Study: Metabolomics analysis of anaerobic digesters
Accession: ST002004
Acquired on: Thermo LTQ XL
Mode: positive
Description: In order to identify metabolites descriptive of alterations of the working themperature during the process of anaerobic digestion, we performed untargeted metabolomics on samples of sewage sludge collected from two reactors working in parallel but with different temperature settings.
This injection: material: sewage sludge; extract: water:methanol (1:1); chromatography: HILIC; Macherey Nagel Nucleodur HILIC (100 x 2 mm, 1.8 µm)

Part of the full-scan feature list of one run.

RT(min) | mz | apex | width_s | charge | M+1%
0.82 | 324.069 | 7.6e4 | 5 | - | -
0.82 | 527.383 | 6.1e4 | 4 | 2 | 64
0.82 | 284.222 | 5.0e4 | 3 | - | -
0.82 | 643.969 | 3.8e4 | 3 | - | -
0.82 | 244.190 | 3.5e4 | 4 | - | -
0.82 | 308.096 | 2.6e4 | 5 | - | -
0.82 | 165.109 | 2.4e4 | 14 | - | -
0.82 | 342.249 | 2.0e4 | 4 | - | -
0.82 | 286.118 | 2.0e4 | 9 | - | -
0.82 | 181.028 | 1.9e4 | 4 | - | -
0.82 | 223.154 | 1.8e4 | 3 | - | -
0.82 | 630.442 | 1.7e4 | 5 | - | -
0.82 | 746.525 | 1.6e4 | 4 | - | -
0.82 | 179.127 | 1.5e4 | 6 | - | -
0.82 | 194.702 | 1.2e4 | 8 | - | -
0.82 | 66.150 | 1.1e4 | 5 | - | -
0.83 | 258.242 | 1.3e5 | 4 | - | -
0.83 | 288.253 | 1.0e5 | 5 | 1 | 17
0.83 | 287.117 | 7.3e4 | 13 | 1 | 14
0.83 | 165.113 | 3.1e4 | 10 | - | -
0.83 | 688.483 | 2.6e4 | 4 | - | -
0.83 | 114.091 | 2.4e4 | 14 | - | -
0.83 | 118.086 | 1.8e4 | 14 | - | -
0.83 | 286.121 | 1.2e4 | 8 | - | -
0.85 | 406.202 | 2.7e5 | 5 | 1 | 21
0.85 | 268.097 | 1.6e4 | 8 | - | -
0.86 | 123.091 | 9.9e4 | 9 | - | -
0.86 | 101.071 | 2.4e4 | 13 | - | -
0.86 | 316.211 | 1.9e4 | 3 | - | -
0.88 | 242.284 | 3.3e5 | 5 | 1 | 13
0.88 | 124.086 | 2.5e4 | 12 | - | -
0.88 | 192.141 | 9.3e3 | 8 | - | -
0.88 | 286.107 | 8.2e3 | 18 | - | -
0.89 | 358.368 | 2.3e4 | 6 | 1 | 28
0.91 | 246.206 | 1.7e4 | 5 | - | -
0.91 | 356.352 | 1.3e4 | 11 | - | -
0.91 | 118.086 | 1.0e4 | 8 | - | -
0.94 | 227.175 | 4.8e4 | 14 | 1 | 16
0.94 | 330.336 | 1.4e4 | 11 | - | -
0.97 | 177.043 | 1.9e5 | 12 | - | -
